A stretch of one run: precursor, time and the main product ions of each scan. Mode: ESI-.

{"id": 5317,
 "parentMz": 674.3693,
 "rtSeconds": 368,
 "x": [450.0303, 488.0185, 530.9528, 586.3082, 600.3236, 613.2478, 613.3522, 614.3339, 630.3001, 630.3284],
 "intensity": [25, 25, 25, 25, 25, 25, 100, 25, 25, 50]}

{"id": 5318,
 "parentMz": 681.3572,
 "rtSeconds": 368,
 "x": [60.9931, 334.1559, 381.1057, 557.0050, 562.2570, 619.9119, 651.2817, 674.2806, 674.3608, 674.3828],
 "intensity": [67, 33, 33, 33, 33, 33, 33, 33, 100, 33]}

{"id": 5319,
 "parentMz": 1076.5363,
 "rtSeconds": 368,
 "x": [398.0446, 681.3043, 1015.0349, 1017.0549, 1046.4999, 1046.5636, 1058.4980, 1076.5496],
 "intensity": [25, 75, 25, 25, 25, 25, 25, 100]}

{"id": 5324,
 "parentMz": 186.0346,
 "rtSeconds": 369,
 "x": [73.7979, 74.0238, 104.0344],
 "intensity": [12, 100, 36]}

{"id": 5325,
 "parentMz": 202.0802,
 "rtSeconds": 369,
 "x": [41.9985, 44.9979, 58.0330, 71.0110, 72.0437, 74.0286, 96.0393, 96.0476, 118.0494, 140.0327],
 "intensity": [36, 18, 18, 18, 36, 100, 36, 54, 54, 36]}

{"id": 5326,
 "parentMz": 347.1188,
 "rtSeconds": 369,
 "x": [112.0410, 113.0322, 114.0143, 154.0620, 172.0738, 184.0667, 223.1218, 273.1101],
 "intensity": [50, 50, 50, 100, 50, 50, 50, 50]}

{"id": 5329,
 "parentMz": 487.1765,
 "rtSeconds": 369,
 "x": [74.0213, 89.0282, 104.0358, 113.0277, 119.0392, 143.0332, 145.0620, 161.0424, 161.0495, 179.0533],
 "intensity": [8, 24, 100, 17, 28, 14, 51, 14, 8, 49]}

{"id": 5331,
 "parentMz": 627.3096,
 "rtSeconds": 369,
 "x": [74.0068, 298.1628, 440.1026, 482.2710, 512.2856, 597.2803, 597.3044, 609.2906, 609.3148, 627.3049],
 "intensity": [2, 3, 3, 5, 5, 3, 8, 5, 5, 100]}

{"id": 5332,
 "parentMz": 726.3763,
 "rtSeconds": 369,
 "x": [299.0734, 482.2802, 487.1650, 551.1636, 627.3119, 628.3294, 696.3612, 724.0552, 726.3672],
 "intensity": [2, 5, 2, 2, 20, 2, 2, 2, 100]}

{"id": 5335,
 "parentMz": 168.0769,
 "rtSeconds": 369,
 "x": [71.0098, 79.9529, 80.9638, 107.0470, 120.9432],
 "intensity": [50, 50, 100, 50, 50]}

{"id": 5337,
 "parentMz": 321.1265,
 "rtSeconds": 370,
 "x": [58.0319, 59.0122, 74.0274, 84.0433, 100.0390, 104.0315, 107.0150, 113.0681, 118.0494, 157.0571],
 "intensity": [100, 67, 67, 67, 67, 100, 100, 67, 67, 67]}

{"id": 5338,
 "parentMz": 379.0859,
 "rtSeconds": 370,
 "x": [71.0110, 89.0202, 113.0233, 113.0322, 143.0316, 161.0477, 202.0510, 265.0683, 292.0535, 319.0802],
 "intensity": [33, 33, 100, 33, 33, 33, 33, 33, 33, 33]}

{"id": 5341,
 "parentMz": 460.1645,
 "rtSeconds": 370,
 "x": [59.0155, 71.0122, 74.0226, 113.0233, 118.0540, 131.0352, 143.0349, 161.0388, 161.0567, 179.0590],
 "intensity": [12, 12, 19, 100, 80, 12, 12, 19, 12, 12]}

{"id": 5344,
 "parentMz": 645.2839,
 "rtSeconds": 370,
 "x": [118.0540, 161.0495, 428.1724, 553.2274, 571.2349, 601.2532, 615.2639, 615.3057, 643.2701, 645.2745],
 "intensity": [12, 8, 8, 8, 8, 22, 8, 8, 8, 100]}

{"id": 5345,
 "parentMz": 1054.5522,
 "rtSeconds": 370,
 "x": [1051.2002, 1054.5422],
 "intensity": [1, 100]}

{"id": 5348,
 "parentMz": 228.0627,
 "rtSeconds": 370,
 "x": [78.9609, 148.0302, 152.9948, 154.0271],
 "intensity": [100, 11, 7, 15]}

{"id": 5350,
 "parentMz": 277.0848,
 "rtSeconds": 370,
 "x": [46.9971, 74.0250, 82.0280, 84.0472, 128.0334, 148.0456, 167.0822, 197.0767, 215.0854, 241.0680],
 "intensity": [72, 8, 7, 5, 100, 72, 15, 8, 7, 7]}

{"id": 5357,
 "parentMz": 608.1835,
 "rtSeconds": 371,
 "x": [59.0165, 89.0255, 96.0118, 113.0233, 131.0368, 149.0423, 161.0460, 164.0376, 179.0439, 226.1185],
 "intensity": [12, 23, 18, 100, 56, 18, 29, 49, 18, 23]}

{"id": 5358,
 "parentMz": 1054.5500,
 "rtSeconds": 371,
 "x": [1051.2047, 1051.2321, 1054.5604],
 "intensity": [1, 1, 100]}

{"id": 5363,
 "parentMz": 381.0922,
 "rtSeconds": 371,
 "x": [59.0122, 62.9922, 72.0067, 86.0245, 107.0165, 180.0664, 194.0468, 275.0690, 294.0645, 299.0637],
 "intensity": [33, 33, 33, 67, 100, 67, 67, 67, 100, 67]}

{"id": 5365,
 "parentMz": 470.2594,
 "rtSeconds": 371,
 "x": [78.9535, 114.0519, 115.0535, 116.0685, 140.0061, 145.0587, 151.0941, 155.0771, 172.0738, 414.2014],
 "intensity": [19, 19, 56, 19, 19, 100, 19, 19, 56, 37]}

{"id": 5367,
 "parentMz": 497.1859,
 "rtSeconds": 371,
 "x": [96.0049, 96.0090, 113.0218, 179.0459, 179.0891, 180.0664, 276.0930, 277.0838, 359.1439, 377.1467],
 "intensity": [12, 24, 12, 35, 24, 100, 47, 24, 35, 59]}

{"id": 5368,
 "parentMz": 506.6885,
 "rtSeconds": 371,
 "x": [61.9870, 62.9889, 89.0269, 96.0049, 113.0248, 113.0352, 164.0377, 242.0770, 445.1490, 497.1808],
 "intensity": [12, 12, 24, 12, 24, 100, 36, 24, 24, 24]}

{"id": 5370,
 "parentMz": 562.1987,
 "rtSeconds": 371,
 "x": [71.0134, 89.0282, 113.0263, 118.0449, 131.0336, 131.0448, 161.0442, 161.0567, 281.0719, 281.0908],
 "intensity": [40, 60, 100, 60, 80, 40, 100, 40, 40, 60]}

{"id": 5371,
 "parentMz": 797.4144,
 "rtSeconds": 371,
 "x": [118.0510, 767.3990, 767.4262, 794.8922],
 "intensity": [67, 67, 67, 100]}

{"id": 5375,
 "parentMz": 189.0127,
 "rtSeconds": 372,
 "x": [61.9892, 74.0226, 104.0330, 146.0996],
 "intensity": [100, 50, 25, 25]}

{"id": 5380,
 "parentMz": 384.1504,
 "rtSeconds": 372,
 "x": [59.0133, 78.9585, 152.9948, 168.0445, 171.0064, 242.0792],
 "intensity": [16, 24, 31, 95, 8, 100]}

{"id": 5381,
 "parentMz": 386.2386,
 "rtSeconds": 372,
 "x": [74.0274, 74.0323, 104.0387, 144.1159, 166.0866, 168.0426, 240.1744, 242.0836, 342.2413, 386.2386],
 "intensity": [100, 50, 75, 100, 50, 75, 50, 100, 75, 75]}

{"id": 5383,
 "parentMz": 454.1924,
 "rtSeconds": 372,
 "x": [78.9597, 96.0104, 104.0387, 114.0504, 115.0550, 116.0776, 122.9854, 152.9931, 197.0215, 454.1921],
 "intensity": [21, 14, 7, 7, 21, 7, 21, 65, 100, 21]}

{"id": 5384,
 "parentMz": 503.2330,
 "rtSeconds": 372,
 "x": [100.0419, 101.0253, 114.0549, 119.0316, 151.0493, 152.9983, 157.0642, 169.0642, 183.0388, 503.2335],
 "intensity": [30, 30, 30, 30, 30, 45, 30, 45, 45, 100]}

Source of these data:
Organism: Homo sapiens
MS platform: ABI Sciex 6600 TripleTOF
Strain: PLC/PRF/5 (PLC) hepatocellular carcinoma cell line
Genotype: wild type
Material: Cultured cells
Sample: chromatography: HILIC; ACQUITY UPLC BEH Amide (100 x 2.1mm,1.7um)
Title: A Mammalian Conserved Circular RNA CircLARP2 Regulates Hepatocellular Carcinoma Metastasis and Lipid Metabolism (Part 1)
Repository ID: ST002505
